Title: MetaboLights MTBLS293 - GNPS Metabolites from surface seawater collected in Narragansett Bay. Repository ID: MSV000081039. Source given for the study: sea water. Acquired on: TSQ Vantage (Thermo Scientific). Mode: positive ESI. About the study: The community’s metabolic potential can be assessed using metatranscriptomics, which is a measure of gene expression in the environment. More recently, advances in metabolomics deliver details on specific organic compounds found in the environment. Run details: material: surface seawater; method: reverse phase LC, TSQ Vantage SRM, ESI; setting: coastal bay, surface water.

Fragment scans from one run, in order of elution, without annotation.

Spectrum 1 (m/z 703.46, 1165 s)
251.11 | 12%,
286.17 | 5%,
295.12 | 20%,
311.35 | 26%,
341.29 | 24%,
383.38 | 13%,
403.38 | 20%,
430.00 | 39%,
432.36 | 14%,
437.38 | 10%,
440.16 | 16%,
446.42 | 81%,
456.70 | 18%,
460.32 | 20%,
472.09 | 17%,
478.92 | 20%,
484.20 | 100%,
494.58 | 55%,
514.56 | 29%,
519.13 | 8%,
550.31 | 89%,
576.83 | 6%,
594.15 | 23%,
612.58 | 21%,
622.28 | 22%,
636.99 | 41%,
639.66 | 14%,
645.57 | 28%,
668.07 | 29%,
672.28 | 94%

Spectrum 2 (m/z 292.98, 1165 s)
101.00 | 4%,
179.00 | 4%,
205.14 | 6%,
219.15 | 65%,
220.29 | 8%,
237.08 | 14%,
246.17 | 6%,
247.37 | 6%,
250.99 | 100%,
251.91 | 13%,
256.47 | 4%,
261.08 | 4%,
264.09 | 4%,
265.15 | 4%,
274.09 | 6%,
274.67 | 10%,
275.28 | 19%,
293.10 | 22%

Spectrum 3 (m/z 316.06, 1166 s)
91.79 | 2%,
131.36 | 7%,
156.11 | 2%,
159.24 | 7%,
165.09 | 4%,
166.79 | 2%,
173.20 | 6%,
175.40 | 3%,
183.37 | 2%,
200.21 | 2%,
203.27 | 2%,
207.48 | 3%,
217.80 | 1%,
219.28 | 3%,
222.96 | 1%,
226.19 | 2%,
241.09 | 12%,
241.95 | 7%,
245.21 | 8%,
251.15 | 3%,
271.18 | 14%,
272.80 | 2%,
274.94 | 16%,
286.20 | 3%,
288.70 | 3%,
297.12 | 4%,
298.16 | 27%,
298.91 | 7%,
302.21 | 2%,
306.95 | 4%,
316.34 | 100%

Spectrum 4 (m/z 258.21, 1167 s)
106.98 | 8%,
176.13 | 8%,
217.22 | 11%,
222.18 | 7%,
226.10 | 100%,
230.23 | 5%,
237.39 | 5%,
240.10 | 8%,
240.98 | 49%,
258.30 | 6%

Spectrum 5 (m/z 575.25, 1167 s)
204.85 | 12%,
239.21 | 17%,
240.25 | 31%,
255.33 | 11%,
257.32 | 24%,
258.23 | 26%,
296.65 | 8%,
332.24 | 38%,
349.14 | 38%,
350.11 | 21%,
367.35 | 5%,
373.48 | 7%,
395.10 | 36%,
396.15 | 11%,
409.06 | 12%,
478.08 | 8%,
521.99 | 5%,
534.92 | 7%,
557.24 | 43%,
558.14 | 100%,
558.95 | 9%

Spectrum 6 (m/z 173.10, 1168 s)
66.90 | 7%,
94.91 | 55%,
128.99 | 10%,
129.97 | 5%,
130.95 | 14%,
131.92 | 49%,
143.04 | 25%,
145.04 | 100%,
154.97 | 19%,
158.01 | 6%,
173.01 | 88%

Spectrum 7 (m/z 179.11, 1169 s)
56.89 | 90%,
95.09 | 6%,
97.02 | 9%,
123.13 | 5%,
132.99 | 5%,
137.17 | 14%,
138.10 | 7%,
147.21 | 5%,
148.92 | 5%,
150.96 | 100%,
158.61 | 9%,
161.01 | 13%,
164.10 | 5%,
179.15 | 58%

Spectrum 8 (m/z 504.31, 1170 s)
194.17 | 11%,
233.36 | 7%,
245.12 | 8%,
317.91 | 17%,
318.99 | 77%,
325.19 | 34%,
325.71 | 8%,
367.71 | 5%,
403.37 | 6%,
417.21 | 7%,
423.06 | 15%,
440.61 | 7%,
458.45 | 8%,
462.64 | 13%,
466.93 | 15%,
469.20 | 100%,
486.41 | 69%,
487.13 | 79%

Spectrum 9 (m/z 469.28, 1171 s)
159.21 | 26%,
173.01 | 28%,
177.04 | 29%,
185.17 | 30%,
205.03 | 17%,
206.06 | 10%,
211.26 | 12%,
215.24 | 45%,
224.89 | 10%,
233.26 | 12%,
247.10 | 9%,
269.00 | 13%,
277.22 | 23%,
289.37 | 10%,
292.99 | 14%,
300.93 | 12%,
307.21 | 100%,
311.14 | 10%,
313.62 | 15%,
315.25 | 12%,
323.33 | 18%,
331.09 | 9%,
338.89 | 26%,
341.40 | 12%,
349.33 | 11%,
355.26 | 13%,
356.61 | 10%,
371.24 | 13%,
387.39 | 22%,
415.25 | 13%,
417.32 | 19%,
423.00 | 16%,
433.40 | 36%,
437.11 | 19%,
450.66 | 27%,
451.44 | 34%

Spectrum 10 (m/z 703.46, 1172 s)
209.11 | 29%,
221.14 | 43%,
223.37 | 14%,
233.15 | 31%,
249.04 | 25%,
251.00 | 4%,
281.23 | 86%,
312.15 | 16%,
313.32 | 29%,
329.45 | 12%,
343.16 | 22%,
350.53 | 8%,
375.40 | 20%,
385.41 | 14%,
407.41 | 31%,
417.52 | 22%,
463.30 | 100%,
466.26 | 21%,
483.36 | 8%,
519.52 | 25%,
523.72 | 25%,
527.30 | 7%,
533.19 | 11%,
541.33 | 24%,
549.42 | 62%,
579.78 | 8%,
593.15 | 64%,
611.57 | 12%,
630.87 | 7%,
670.92 | 77%,
671.72 | 30%

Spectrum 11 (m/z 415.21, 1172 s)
119.00 | 100%,
126.89 | 10%,
133.04 | 19%,
199.20 | 5%,
247.54 | 6%,
251.18 | 11%,
259.10 | 5%,
277.02 | 12%,
294.98 | 39%,
301.12 | 6%,
302.13 | 4%,
371.22 | 7%,
397.02 | 18%,
397.66 | 12%

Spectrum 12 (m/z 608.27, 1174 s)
254.40 | 32%,
415.53 | 14%,
472.83 | 5%,
474.83 | 22%,
492.42 | 36%,
501.30 | 26%,
540.27 | 14%,
546.97 | 53%,
572.13 | 52%,
573.36 | 19%,
583.07 | 76%,
590.26 | 65%,
591.05 | 100%,
598.81 | 83%

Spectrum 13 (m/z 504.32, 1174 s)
233.21 | 8%,
234.25 | 21%,
249.05 | 5%,
282.69 | 8%,
287.18 | 11%,
318.99 | 36%,
320.09 | 13%,
326.39 | 56%,
369.04 | 8%,
370.76 | 12%,
375.19 | 21%,
390.45 | 5%,
415.29 | 19%,
420.31 | 13%,
426.96 | 28%,
437.22 | 47%,
445.13 | 7%,
446.84 | 10%,
469.12 | 6%,
470.15 | 100%,
473.12 | 7%,
487.30 | 45%,
487.95 | 41%

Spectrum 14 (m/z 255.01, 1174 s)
87.94 | 100%,
89.86 | 60%,
98.77 | 4%,
157.04 | 6%,
158.26 | 7%,
182.96 | 4%,
193.90 | 13%,
196.90 | 11%,
203.24 | 7%,
214.18 | 13%,
216.08 | 9%,
221.14 | 14%,
228.19 | 6%,
229.14 | 6%,
239.07 | 47%

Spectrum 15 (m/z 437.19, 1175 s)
281.19 | 41%,
303.09 | 100%,
349.46 | 6%,
382.82 | 7%,
390.81 | 58%,
391.36 | 28%,
392.06 | 46%,
401.29 | 7%,
405.21 | 6%,
409.17 | 24%,
419.24 | 9%,
419.91 | 8%

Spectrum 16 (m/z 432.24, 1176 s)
337.45 | 6%,
375.13 | 6%,
387.33 | 5%,
403.05 | 15%,
415.13 | 20%,
415.98 | 100%,
418.19 | 11%

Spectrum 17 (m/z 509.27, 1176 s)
185.07 | 34%,
202.92 | 4%,
244.41 | 63%,
259.13 | 100%,
277.26 | 32%,
295.18 | 30%,
347.01 | 84%,
368.50 | 6%,
370.03 | 19%,
381.53 | 18%,
395.28 | 16%,
396.86 | 16%,
400.50 | 17%,
418.87 | 31%,
427.27 | 15%,
439.03 | 25%,
463.11 | 21%,
478.19 | 21%,
491.09 | 41%,
509.03 | 34%

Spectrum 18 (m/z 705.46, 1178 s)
246.99 | 5%,
349.10 | 6%,
404.49 | 6%,
413.42 | 6%,
421.48 | 10%,
423.20 | 34%,
441.60 | 4%,
449.30 | 6%,
467.43 | 14%,
513.19 | 6%,
517.41 | 10%,
589.32 | 5%,
597.23 | 6%,
615.05 | 9%,
615.66 | 4%,
633.33 | 27%,
648.16 | 5%,
651.41 | 46%,
669.18 | 58%,
684.43 | 17%,
687.25 | 100%,
705.24 | 5%

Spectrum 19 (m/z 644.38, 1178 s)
285.20 | 100%,
302.98 | 64%,
436.14 | 12%,
460.01 | 16%,
464.99 | 13%,
492.61 | 5%,
501.03 | 8%,
542.31 | 11%,
584.23 | 15%,
602.82 | 13%,
608.48 | 16%,
609.28 | 22%,
614.41 | 14%,
626.49 | 43%,
644.37 | 7%

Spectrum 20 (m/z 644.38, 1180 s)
265.08 | 5%,
285.29 | 9%,
286.24 | 100%,
303.13 | 63%,
304.04 | 100%,
357.63 | 47%,
397.42 | 6%,
465.17 | 31%,
523.08 | 28%,
529.12 | 66%,
538.84 | 41%,
553.62 | 24%,
604.79 | 21%,
607.40 | 69%,
627.41 | 96%,
628.09 | 73%

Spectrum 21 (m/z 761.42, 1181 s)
258.90 | 22%,
283.96 | 5%,
303.02 | 100%,
401.24 | 7%,
504.76 | 5%,
513.28 | 7%,
591.33 | 7%,
624.99 | 8%,
671.62 | 7%,
673.34 | 51%,
687.35 | 8%,
699.32 | 26%,
701.41 | 9%,
722.44 | 20%,
725.40 | 17%,
726.24 | 6%,
743.39 | 100%,
744.62 | 4%,
761.59 | 10%

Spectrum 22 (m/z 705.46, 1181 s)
320.15 | 8%,
441.37 | 4%,
442.37 | 7%,
598.05 | 6%,
616.49 | 11%,
628.55 | 11%,
634.20 | 5%,
652.14 | 13%,
670.25 | 47%,
670.83 | 15%,
688.16 | 100%

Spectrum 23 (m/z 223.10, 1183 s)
165.02 | 8%,
176.96 | 21%,
178.04 | 100%,
182.99 | 21%,
223.19 | 6%

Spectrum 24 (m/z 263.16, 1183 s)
120.98 | 32%,
137.03 | 7%,
147.11 | 5%,
149.06 | 8%,
161.12 | 4%,
191.14 | 6%,
202.87 | 4%,
207.23 | 10%,
216.91 | 17%,
221.18 | 21%,
227.13 | 33%,
234.99 | 7%,
242.32 | 5%,
244.65 | 6%,
245.17 | 100%,
250.38 | 4%,
254.17 | 5%,
263.24 | 12%

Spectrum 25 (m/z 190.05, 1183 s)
121.12 | 4%,
144.96 | 9%,
146.84 | 5%,
148.24 | 11%,
149.01 | 100%,
161.03 | 4%,
169.12 | 10%,
169.64 | 7%,
173.14 | 20%,
190.18 | 11%

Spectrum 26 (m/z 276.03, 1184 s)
100.00 | 5%,
127.13 | 6%,
137.24 | 17%,
181.07 | 6%,
198.28 | 5%,
200.26 | 4%,
204.21 | 6%,
215.08 | 21%,
223.31 | 4%,
225.30 | 7%,
230.07 | 13%,
232.96 | 11%,
234.99 | 100%,
248.21 | 16%,
257.34 | 11%,
258.24 | 15%,
276.17 | 28%

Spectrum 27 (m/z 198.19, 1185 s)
70.03 | 7%,
71.94 | 5%,
82.96 | 10%,
83.90 | 13%,
94.05 | 6%,
96.16 | 8%,
97.08 | 8%,
97.90 | 13%,
99.89 | 4%,
106.77 | 8%,
107.99 | 8%,
111.04 | 5%,
111.85 | 4%,
122.89 | 8%,
138.98 | 7%,
149.10 | 5%,
156.99 | 13%,
157.94 | 100%,
162.76 | 9%,
166.93 | 5%,
171.09 | 5%,
178.16 | 10%,
181.00 | 57%,
187.07 | 9%

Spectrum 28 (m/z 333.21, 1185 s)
133.02 | 8%,
157.07 | 9%,
161.01 | 10%,
185.05 | 15%,
187.13 | 5%,
193.17 | 9%,
231.16 | 6%,
240.30 | 7%,
251.16 | 4%,
252.31 | 20%,
273.34 | 5%,
277.29 | 5%,
279.25 | 9%,
297.20 | 17%,
315.16 | 100%,
324.40 | 5%

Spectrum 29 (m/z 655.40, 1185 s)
203.12 | 39%,
235.21 | 34%,
261.20 | 27%,
263.17 | 14%,
264.87 | 17%,
270.95 | 20%,
281.28 | 16%,
285.45 | 14%,
289.24 | 23%,
301.28 | 22%,
306.91 | 18%,
309.54 | 19%,
317.19 | 27%,
319.11 | 11%,
355.28 | 9%,
361.36 | 30%,
371.51 | 20%,
387.41 | 64%,
441.54 | 11%,
473.37 | 16%,
476.37 | 9%,
486.90 | 20%,
493.92 | 20%,
503.22 | 34%,
509.62 | 16%,
521.35 | 38%,
549.53 | 9%,
558.20 | 22%,
563.20 | 100%,
595.35 | 25%,
597.38 | 10%,
609.14 | 27%,
623.64 | 24%,
637.11 | 61%,
637.80 | 59%,
655.18 | 18%

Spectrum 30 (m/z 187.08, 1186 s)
87.93 | 11%,
96.92 | 6%,
104.93 | 8%,
108.85 | 100%,
114.83 | 14%,
124.83 | 13%,
131.07 | 11%,
140.84 | 9%,
142.88 | 11%,
145.82 | 39%,
155.06 | 7%,
169.18 | 9%,
187.02 | 59%

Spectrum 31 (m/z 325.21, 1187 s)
213.10 | 7%,
268.13 | 27%,
269.15 | 100%,
307.29 | 9%,
325.21 | 11%

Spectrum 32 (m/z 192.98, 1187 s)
119.08 | 9%,
136.96 | 10%,
151.08 | 4%,
151.91 | 100%,
172.00 | 10%,
175.01 | 6%

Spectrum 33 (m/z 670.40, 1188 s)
329.02 | 55%,
369.42 | 17%,
435.36 | 7%,
473.41 | 100%,
490.66 | 11%,
502.56 | 21%,
557.13 | 94%,
635.37 | 69%,
652.11 | 28%,
652.81 | 85%

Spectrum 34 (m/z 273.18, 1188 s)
104.86 | 8%,
132.92 | 93%,
166.98 | 47%,
170.94 | 5%,
173.09 | 6%,
187.15 | 5%,
199.14 | 7%,
213.39 | 16%,
216.59 | 5%,
227.86 | 82%,
231.13 | 8%,
237.23 | 6%,
241.16 | 5%,
245.34 | 6%,
255.07 | 100%,
273.03 | 10%

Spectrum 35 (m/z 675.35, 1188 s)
365.14 | 9%,
513.35 | 100%,
514.42 | 10%

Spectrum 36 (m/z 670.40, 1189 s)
251.15 | 32%,
287.21 | 67%,
312.03 | 10%,
326.83 | 39%,
330.00 | 22%,
378.33 | 5%,
383.43 | 24%,
430.47 | 41%,
474.27 | 17%,
491.03 | 11%,
491.72 | 63%,
509.23 | 18%,
523.19 | 37%,
534.78 | 12%,
551.97 | 29%,
559.12 | 14%,
579.38 | 45%,
591.01 | 100%,
625.10 | 48%,
636.17 | 36%,
651.06 | 32%,
653.80 | 73%

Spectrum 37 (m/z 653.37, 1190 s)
190.86 | 7%,
319.00 | 11%,
329.46 | 69%,
474.26 | 13%,
489.13 | 17%,
499.07 | 53%,
522.91 | 24%,
558.80 | 39%,
572.69 | 17%,
580.50 | 15%,
599.90 | 28%,
639.06 | 100%,
653.55 | 38%

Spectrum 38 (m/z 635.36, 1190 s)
247.33 | 5%,
311.24 | 54%,
327.27 | 6%,
345.35 | 9%,
391.07 | 4%,
395.39 | 6%,
407.34 | 5%,
419.26 | 45%,
437.36 | 43%,
455.25 | 100%,
473.15 | 22%

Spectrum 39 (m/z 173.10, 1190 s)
67.02 | 6%,
94.92 | 57%,
128.98 | 10%,
130.93 | 11%,
131.88 | 43%,
143.00 | 26%,
144.96 | 86%,
154.99 | 20%,
173.08 | 100%

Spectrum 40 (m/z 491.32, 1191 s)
287.11 | 6%,
329.07 | 15%,
344.96 | 4%,
348.17 | 21%,
361.39 | 19%,
370.21 | 7%,
371.04 | 5%,
409.87 | 14%,
414.32 | 33%,
417.22 | 7%,
419.28 | 6%,
431.17 | 26%,
454.31 | 37%,
463.09 | 15%,
473.20 | 100%,
491.38 | 22%
